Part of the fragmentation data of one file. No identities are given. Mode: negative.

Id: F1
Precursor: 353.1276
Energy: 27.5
mz: [59.0125, 79.9560, 96.9589, 135.0441, 155.0704, 179.0342, 191.0553, 273.1706, 353.1273]
intensity: [4, 20, 100, 10, 6, 8, 29, 10, 80]

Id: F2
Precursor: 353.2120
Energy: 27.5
mz: [163.1119, 164.1153, 177.0912, 178.0946, 353.2118]
intensity: [94, 6, 73, 4, 100]

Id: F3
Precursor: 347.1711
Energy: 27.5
mz: [55.0176, 57.0332, 58.0045, 59.0126, 71.0126, 72.9918, 73.0282, 83.0126, 85.0283, 85.9995, 87.0074, 89.0233, 95.0126, 99.0076, 101.0233, 111.0073, 113.0234, 159.0289, 161.0448, 185.1175, 303.1814, 347.1711]
intensity: [5, 2, 2, 24, 25, 2, 11, 7, 15, 2, 2, 4, 2, 4, 24, 1, 8, 1, 3, 4, 1, 100]

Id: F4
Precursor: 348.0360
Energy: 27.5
mz: [59.0124, 61.0896, 61.9869, 69.8953, 71.0124, 93.0332, 101.0234, 133.0287, 135.0438, 137.0976, 139.0030, 154.9975, 161.0235, 173.0449, 177.0173, 179.0345, 191.0555, 285.0396, 338.4105]
intensity: [68, 18, 18, 88, 29, 44, 20, 60, 64, 17, 24, 34, 66, 45, 20, 49, 100, 80, 23]

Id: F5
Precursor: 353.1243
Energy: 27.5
mz: [85.0283, 87.0075, 93.0334, 111.0078, 135.0442, 173.0448, 179.0343, 191.0555, 192.0590, 223.0974, 323.1138, 335.1137]
intensity: [8, 6, 6, 8, 23, 5, 18, 100, 4, 5, 8, 20]

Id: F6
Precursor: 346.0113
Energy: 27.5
mz: [59.0125, 61.9870, 69.9661, 202.0268, 203.0228, 203.9994, 205.0011]
intensity: [12, 100, 7, 5, 7, 69, 5]

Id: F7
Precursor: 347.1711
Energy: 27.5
mz: [55.0177, 57.0331, 58.0046, 59.0126, 71.0126, 72.9918, 73.0282, 83.0126, 85.0282, 85.9998, 87.0076, 89.0231, 95.0126, 99.0077, 101.0233, 113.0234, 159.0294, 161.0447, 176.0393, 185.1182, 191.0555, 347.1711]
intensity: [4, 2, 1, 23, 22, 2, 11, 8, 14, 2, 2, 3, 2, 3, 29, 8, 1, 3, 2, 4, 1, 100]

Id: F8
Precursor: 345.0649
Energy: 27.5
mz: [79.9560, 119.0491, 135.0441, 163.0390, 199.0063, 215.0013, 345.0647]
intensity: [7, 100, 12, 6, 36, 19, 23]

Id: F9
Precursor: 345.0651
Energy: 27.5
mz: [79.9560, 119.0492, 135.0442, 163.0392, 199.0065, 215.0015, 345.0647]
intensity: [6, 100, 13, 6, 35, 17, 21]

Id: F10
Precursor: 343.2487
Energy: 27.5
mz: [121.1012, 171.1018, 343.2487]
intensity: [10, 64, 100]

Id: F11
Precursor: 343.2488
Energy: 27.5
mz: [59.0125, 69.0333, 83.0490, 97.0644, 99.0803, 121.0282, 125.0959, 129.0913, 137.0961, 141.0909, 151.1114, 165.1275, 171.1018, 193.1227, 211.1333, 225.1490, 226.1521, 243.1599, 293.2121, 311.2224, 325.2383, 343.2487]
intensity: [3, 2, 2, 2, 10, 1, 2, 2, 1, 2, 2, 2, 11, 19, 4, 22, 2, 8, 2, 2, 1, 100]

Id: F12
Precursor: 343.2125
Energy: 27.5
mz: [59.0125, 83.0490, 163.1116, 165.1275, 209.1177, 210.1212, 343.2122]
intensity: [9, 11, 9, 6, 100, 6, 15]

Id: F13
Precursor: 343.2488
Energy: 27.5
mz: [59.0125, 69.0332, 71.0023, 83.0488, 97.0648, 99.0803, 121.1010, 125.0962, 137.0962, 171.1017, 172.1056, 175.1115, 193.1227, 194.1257, 211.1334, 225.1490, 226.1527, 243.1600, 293.2124, 343.2487]
intensity: [2, 1, 1, 1, 1, 7, 2, 1, 1, 20, 1, 1, 11, 1, 2, 18, 1, 5, 3, 100]

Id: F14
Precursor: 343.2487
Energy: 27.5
mz: [59.0125, 69.0332, 83.0490, 97.0646, 99.0804, 121.1012, 125.0957, 137.0961, 165.1272, 171.1018, 175.1113, 193.1226, 211.1336, 225.1490, 226.1529, 243.1597, 293.2130, 343.2487]
intensity: [2, 1, 1, 1, 8, 3, 2, 1, 1, 17, 1, 15, 3, 20, 1, 7, 2, 100]

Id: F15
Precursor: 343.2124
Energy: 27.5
mz: [57.0332, 59.0125, 71.0125, 83.0489, 84.0204, 85.0281, 87.0439, 95.0489, 97.0646, 171.1018, 174.0313, 183.1381, 199.0395, 199.1326, 201.1125, 209.1178, 211.1335, 229.1439, 237.1494, 325.1446, 325.2020, 343.2122]
intensity: [3, 6, 3, 4, 2, 4, 3, 6, 3, 16, 12, 2, 2, 3, 4, 7, 13, 12, 11, 2, 7, 100]

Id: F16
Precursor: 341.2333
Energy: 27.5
mz: [59.0125, 69.0332, 70.0892, 71.0125, 83.0490, 84.0204, 89.0230, 97.0285, 97.0648, 99.0440, 113.0234, 125.0960, 137.0959, 171.1019, 179.0553, 193.1228, 211.1333, 225.1492, 226.1526, 243.1599, 253.1436, 341.2332]
intensity: [4, 2, 3, 2, 1, 7, 2, 3, 10, 2, 1, 2, 1, 22, 1, 13, 3, 20, 2, 8, 1, 100]

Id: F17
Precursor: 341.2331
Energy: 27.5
mz: [59.0125, 69.0331, 71.0125, 83.0488, 84.0203, 89.0231, 97.0646, 101.0231, 113.0233, 119.0338, 125.0959, 137.0961, 161.0442, 171.1017, 179.0553, 193.1227, 211.1328, 225.1489, 243.1598, 253.1438, 291.1953, 341.2329]
intensity: [14, 2, 10, 3, 3, 11, 13, 4, 4, 4, 2, 2, 2, 14, 4, 19, 3, 24, 10, 2, 2, 100]

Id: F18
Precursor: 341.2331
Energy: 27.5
mz: [59.0125, 69.0332, 71.0125, 83.0488, 84.0204, 89.0229, 97.0646, 119.0336, 125.0959, 137.0962, 171.1018, 179.0551, 193.1227, 194.1255, 211.1336, 221.1171, 225.1490, 226.1515, 243.1596, 253.1439, 291.1963, 341.2329]
intensity: [4, 3, 2, 1, 3, 2, 11, 1, 1, 1, 9, 1, 16, 1, 3, 1, 20, 2, 10, 1, 1, 100]

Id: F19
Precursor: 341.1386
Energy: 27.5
mz: [59.0125, 71.0125, 89.0232, 101.0233, 113.0232, 119.0338, 135.0440, 151.0027, 175.0030, 176.0394, 179.0344, 179.0551, 224.0476, 238.0636, 255.1024, 283.0975, 295.0969, 311.0924, 312.0955, 325.1078, 326.1156, 341.1400]
intensity: [22, 20, 22, 9, 7, 8, 7, 18, 6, 18, 7, 8, 6, 8, 11, 54, 6, 100, 9, 16, 76, 81]

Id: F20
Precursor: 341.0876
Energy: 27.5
mz: [59.0125, 71.0125, 89.0231, 101.0232, 113.0232, 119.0338, 135.0441, 178.0625, 179.0342, 179.0548]
intensity: [26, 24, 24, 12, 8, 11, 100, 5, 75, 9]

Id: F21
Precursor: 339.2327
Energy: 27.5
mz: [163.1119, 164.1152, 339.2326]
intensity: [100, 5, 46]

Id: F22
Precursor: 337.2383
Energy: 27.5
mz: [59.0125, 71.0125, 78.9578, 85.0647, 87.0130, 101.0231, 102.0393, 165.1281, 171.1018, 224.8899, 230.0143, 249.1879, 251.1649, 268.7391, 302.7767, 319.2281, 337.2383]
intensity: [7, 1, 1, 1, 1, 1, 1, 1, 14, 1, 1, 1, 11, 1, 1, 6, 100]

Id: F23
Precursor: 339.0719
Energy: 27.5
mz: [133.0285, 177.0185, 178.0219, 339.0717]
intensity: [7, 100, 4, 9]

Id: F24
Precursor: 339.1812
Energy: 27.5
mz: [97.0647, 125.0598, 143.0704, 151.1119, 169.1226, 170.1258, 213.1127, 214.1161, 339.1816]
intensity: [4, 18, 71, 16, 100, 6, 95, 5, 11]

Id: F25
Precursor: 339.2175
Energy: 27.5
mz: [59.0126, 81.0331, 97.0283, 123.0444, 125.0962, 137.0962, 163.1119, 185.1176, 191.1432, 207.1018, 225.1128, 245.1908, 289.1808, 290.1841, 307.1910, 321.2067, 324.1929, 339.2173]
intensity: [11, 4, 6, 6, 8, 5, 10, 15, 13, 8, 8, 31, 100, 9, 36, 8, 6, 67]

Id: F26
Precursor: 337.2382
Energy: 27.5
mz: [59.0126, 78.9578, 96.9684, 111.0805, 152.9951, 171.0058, 197.1540, 207.1389, 225.1492, 226.1511, 239.1655, 241.0102, 277.2165, 278.2196, 279.2304, 291.2325, 301.2168, 319.2284, 337.2384]
intensity: [21, 43, 13, 35, 8, 5, 6, 4, 100, 5, 19, 5, 8, 8, 4, 6, 4, 20, 37]

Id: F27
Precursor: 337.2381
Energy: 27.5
mz: [59.0125, 78.9578, 111.0803, 134.0962, 190.1225, 197.1540, 225.1491, 226.1521, 239.1652, 291.2322, 319.2275, 337.2383]
intensity: [11, 6, 31, 5, 8, 6, 100, 5, 11, 7, 19, 43]

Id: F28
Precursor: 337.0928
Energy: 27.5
mz: [93.0333, 119.0491, 163.0392, 173.0446, 191.0553]
intensity: [13, 5, 7, 8, 100]

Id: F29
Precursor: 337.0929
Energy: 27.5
mz: [85.0282, 93.0333, 191.0553, 192.0588]
intensity: [12, 8, 100, 4]

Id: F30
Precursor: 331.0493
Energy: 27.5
mz: [79.9560, 119.0491, 120.0524, 135.0442, 163.0392, 199.0064, 215.0014, 285.0764, 300.1001, 331.0490]
intensity: [7, 100, 4, 14, 7, 36, 20, 6, 5, 20]

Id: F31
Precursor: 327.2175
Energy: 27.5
mz: [57.0331, 85.0282, 95.0492, 97.0647, 125.0961, 127.1110, 137.0961, 171.1018, 177.1279, 183.1381, 193.1227, 209.1180, 211.1333, 212.1363, 221.1175, 229.1441, 230.1463, 239.1277, 291.1957, 309.2073, 327.2174]
intensity: [1, 5, 1, 4, 1, 2, 1, 8, 1, 4, 2, 2, 21, 1, 3, 13, 1, 2, 3, 1, 100]

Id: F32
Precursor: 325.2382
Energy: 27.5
mz: [59.0125, 71.0124, 101.0232, 121.1012, 139.1118, 151.1118, 153.0908, 163.0392, 171.1018, 177.1276, 183.0116, 183.1015, 193.0710, 197.0270, 197.1172, 209.1172, 211.0426, 275.2021, 293.2115, 307.1925, 307.2276, 325.2380]
intensity: [15, 5, 5, 5, 34, 5, 4, 3, 32, 9, 13, 4, 11, 27, 5, 7, 3, 11, 16, 4, 22, 100]

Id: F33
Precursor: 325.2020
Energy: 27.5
mz: [57.0332, 59.0124, 81.0332, 83.0126, 83.0490, 97.0647, 123.0439, 123.0806, 125.0962, 137.0964, 163.1115, 165.1278, 167.1069, 171.1026, 185.1176, 197.1179, 199.1329, 207.1016, 209.1169, 243.1216, 307.1900, 325.2013]
intensity: [18, 41, 18, 25, 30, 43, 26, 24, 66, 18, 34, 37, 34, 24, 46, 18, 19, 42, 100, 26, 40, 33]

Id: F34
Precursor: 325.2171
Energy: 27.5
mz: [149.0962, 150.0998, 163.1120, 164.1155, 183.0115, 325.2174]
intensity: [94, 4, 100, 5, 27, 94]

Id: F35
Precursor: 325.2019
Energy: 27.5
mz: [59.0125, 83.0489, 115.0755, 125.0966, 155.1069, 163.1116, 178.0986, 209.1177, 210.1206, 217.1587, 307.1919, 307.2267, 308.1953, 325.2009]
intensity: [8, 7, 7, 6, 9, 8, 4, 94, 5, 7, 100, 9, 7, 12]

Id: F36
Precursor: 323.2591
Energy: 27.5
mz: [59.0125, 71.0126, 85.0279, 87.0078, 89.0232, 101.0231, 113.0231, 113.0959, 137.0961, 161.0446, 199.1333, 207.1749, 209.1176, 223.1700, 265.0867, 305.1757, 305.2486, 306.2520, 308.1061, 323.2589]
intensity: [11, 4, 2, 1, 1, 2, 3, 2, 2, 2, 1, 2, 2, 16, 1, 1, 21, 2, 1, 100]

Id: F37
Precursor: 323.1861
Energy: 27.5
mz: [59.0126, 69.0332, 71.0126, 71.0490, 97.0284, 113.0233, 123.0804, 125.0960, 136.0520, 137.0962, 151.1120, 161.0968, 171.1019, 179.1069, 197.1176, 198.1211, 205.0868, 223.0970, 241.1078, 291.1969, 305.2119, 323.1853]
intensity: [20, 17, 11, 5, 13, 5, 5, 5, 7, 10, 6, 7, 7, 50, 100, 6, 7, 54, 59, 9, 35, 19]

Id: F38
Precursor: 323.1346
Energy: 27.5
mz: [59.0125, 71.0126, 85.0284, 101.0233, 113.0233, 161.0446]
intensity: [100, 8, 4, 4, 4, 6]

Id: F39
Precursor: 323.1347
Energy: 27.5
mz: [59.0125, 71.0125, 72.9918, 85.0282, 89.0232, 95.0126, 101.0232, 113.0233, 119.0338, 323.1346]
intensity: [78, 48, 4, 9, 48, 4, 30, 17, 27, 100]

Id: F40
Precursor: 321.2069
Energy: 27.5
mz: [59.0125, 163.1120, 165.1279, 191.1435, 205.1228, 217.1590, 245.1907, 271.1699, 289.1809, 290.1848, 321.2069]
intensity: [13, 27, 4, 50, 5, 6, 35, 7, 100, 10, 57]

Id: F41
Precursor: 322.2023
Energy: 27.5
mz: [128.1070, 130.0863, 322.2022]
intensity: [7, 100, 30]

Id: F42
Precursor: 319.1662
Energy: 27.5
mz: [58.0285, 72.0077, 91.0541, 112.0755, 118.0650, 129.1023, 147.0442, 153.1023, 154.0863, 164.0708, 171.1130, 233.1654, 275.1761, 277.1562, 319.1660]
intensity: [7, 5, 9, 3, 4, 74, 26, 4, 10, 61, 52, 37, 6, 3, 100]

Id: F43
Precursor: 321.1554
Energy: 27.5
mz: [59.0125, 71.0125, 89.0232, 101.0232]
intensity: [100, 5, 6, 5]

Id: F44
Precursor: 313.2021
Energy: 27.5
mz: [59.0125, 69.0332, 71.0125, 84.0203, 95.0493, 97.0646, 109.0648, 121.0284, 121.1012, 137.0961, 139.1118, 143.0703, 149.0961, 161.0232, 165.0914, 183.1017, 197.1177, 215.1282, 225.0558, 263.1649, 269.0932, 313.2020]
intensity: [4, 3, 3, 2, 3, 17, 2, 29, 2, 2, 2, 14, 2, 4, 10, 6, 28, 11, 2, 4, 9, 100]

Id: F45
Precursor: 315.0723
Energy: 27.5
mz: [108.0206, 109.0285, 152.0107, 153.0185, 315.0724]
intensity: [100, 37, 65, 38, 78]

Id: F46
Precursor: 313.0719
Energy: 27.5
mz: [121.0285, 181.0652, 225.0553, 313.0718]
intensity: [100, 4, 7, 13]

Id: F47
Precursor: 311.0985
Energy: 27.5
mz: [59.0125, 69.0331, 71.0125, 85.0281, 87.0076, 89.0231, 99.0080, 101.0232, 103.0169, 131.0342, 135.0442, 138.0548, 149.0445, 162.0284, 164.0714, 191.0555, 208.0611, 240.1843]
intensity: [100, 6, 75, 6, 8, 73, 9, 47, 5, 22, 12, 16, 24, 6, 7, 18, 15, 6]

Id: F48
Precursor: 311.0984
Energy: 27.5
mz: [59.0125, 71.0125, 73.0283, 89.0232, 99.0076, 101.0232, 113.0233, 125.8365, 131.0341, 149.0443, 191.0549, 206.1633, 219.7569, 224.0449, 285.8451, 311.0974]
intensity: [80, 50, 21, 100, 45, 39, 5, 5, 15, 23, 12, 5, 5, 5, 5, 5]

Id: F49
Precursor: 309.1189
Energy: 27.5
mz: [59.0125, 71.0125, 85.0282, 89.0231, 101.0233, 113.0236, 115.0024, 119.0338, 129.0546, 147.0652, 150.0552, 309.1190]
intensity: [72, 31, 7, 32, 23, 15, 3, 14, 10, 5, 5, 100]

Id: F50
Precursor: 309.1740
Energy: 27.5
mz: [79.9561, 96.9588, 291.1967, 309.1742]
intensity: [9, 85, 7, 100]

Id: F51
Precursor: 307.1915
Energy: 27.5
mz: [59.0125, 71.0123, 95.0489, 97.0282, 97.0646, 123.0437, 123.0801, 125.0960, 137.0964, 163.1116, 171.1019, 181.1229, 185.1175, 191.1433, 207.1020, 209.1171, 225.1120, 245.1905, 249.1488, 289.1808, 290.1838, 307.1912]
intensity: [9, 7, 5, 5, 6, 5, 5, 7, 5, 10, 5, 6, 16, 14, 8, 12, 5, 36, 14, 100, 10, 82]

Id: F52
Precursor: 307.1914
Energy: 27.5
mz: [59.0124, 71.0124, 109.0648, 125.0959, 149.0962, 151.1119, 153.0911, 155.1070, 167.1069, 169.1221, 177.1277, 181.1227, 191.1432, 205.1223, 209.1181, 239.0922, 245.1906, 263.2010, 271.1702, 289.1809, 290.1839, 307.1912]
intensity: [12, 4, 3, 4, 4, 6, 4, 11, 4, 4, 3, 3, 9, 4, 5, 4, 31, 9, 3, 47, 4, 100]

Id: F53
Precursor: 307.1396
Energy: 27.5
mz: [59.0125, 71.0125, 72.9917, 85.0282, 89.0232, 99.0803, 101.0231, 113.0232, 119.0339, 127.0751, 135.0439, 145.0860, 179.0341, 307.1395]
intensity: [35, 20, 2, 6, 17, 16, 14, 8, 8, 4, 3, 57, 3, 100]

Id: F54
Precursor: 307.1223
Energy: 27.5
mz: [74.9895, 159.0839, 223.0279, 291.0910, 292.0923]
intensity: [5, 7, 50, 100, 11]

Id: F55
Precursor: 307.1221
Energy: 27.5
mz: [74.9894, 159.0838, 223.0278, 224.0281, 291.0909, 292.0920]
intensity: [5, 7, 52, 4, 100, 12]

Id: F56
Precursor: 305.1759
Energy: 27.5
mz: [59.0124, 71.0489, 81.0332, 95.0490, 109.0647, 121.0645, 125.0961, 135.0804, 165.0915, 185.1174, 189.1279, 205.1593, 233.1177, 243.1751, 249.1495, 269.1543, 287.1653, 288.1687, 305.1758]
intensity: [4, 39, 5, 18, 15, 5, 3, 8, 9, 7, 14, 10, 7, 12, 13, 3, 76, 6, 100]

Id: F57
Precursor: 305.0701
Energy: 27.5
mz: [59.0125, 96.9588, 225.1127, 305.0700]
intensity: [37, 100, 20, 79]

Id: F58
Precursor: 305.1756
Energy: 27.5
mz: [59.0125, 71.0488, 73.0283, 97.0647, 99.0440, 123.0807, 125.0599, 135.0806, 136.0519, 149.0963, 193.1222, 205.1225, 219.1388, 243.1751, 244.1792, 249.1500, 269.1552, 287.1653, 288.1693, 305.1758]
intensity: [17, 16, 7, 6, 100, 26, 13, 6, 4, 10, 6, 5, 7, 44, 5, 5, 9, 84, 6, 93]

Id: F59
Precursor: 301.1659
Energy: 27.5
mz: [134.9928, 161.0629, 217.0715, 218.0728, 285.1346, 286.1363, 301.1658]
intensity: [6, 6, 86, 6, 36, 4, 100]

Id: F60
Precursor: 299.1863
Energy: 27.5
mz: [57.0332, 59.0126, 69.0333, 85.0282, 95.0490, 97.0647, 99.0803, 127.1115, 137.0963, 139.1118, 143.0704, 145.0286, 149.0963, 155.1069, 165.0911, 181.0866, 183.1018, 193.0863, 201.1127, 263.1652, 284.0329, 299.1867]
intensity: [2, 3, 2, 6, 3, 10, 4, 2, 3, 4, 11, 4, 4, 7, 2, 2, 20, 2, 12, 3, 4, 100]

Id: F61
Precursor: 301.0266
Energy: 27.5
mz: [59.0125, 115.0241, 117.0034, 159.0139, 160.0152, 201.0248, 259.0175, 301.0265]
intensity: [96, 7, 15, 100, 7, 24, 4, 38]

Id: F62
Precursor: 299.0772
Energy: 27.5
mz: [137.0234, 138.0267, 145.0285, 299.0772]
intensity: [100, 4, 5, 8]

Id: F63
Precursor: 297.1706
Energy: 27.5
mz: [59.0125, 71.0125, 83.0490, 95.0490, 97.0647, 109.0648, 127.0754, 135.0806, 139.0757, 143.0705, 153.0913, 157.0860, 169.0861, 181.0862, 181.1217, 210.0892, 217.1593, 235.1701, 261.1495, 279.1601, 280.1642, 297.1708]
intensity: [36, 18, 28, 7, 15, 10, 21, 11, 12, 9, 9, 27, 28, 69, 10, 37, 13, 10, 9, 100, 8, 43]

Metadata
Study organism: Lonicera japonica
Instrument: Q Exactive
Title: Reference metabolome of Lonicera japonica, several tissues, redundant spectra removed
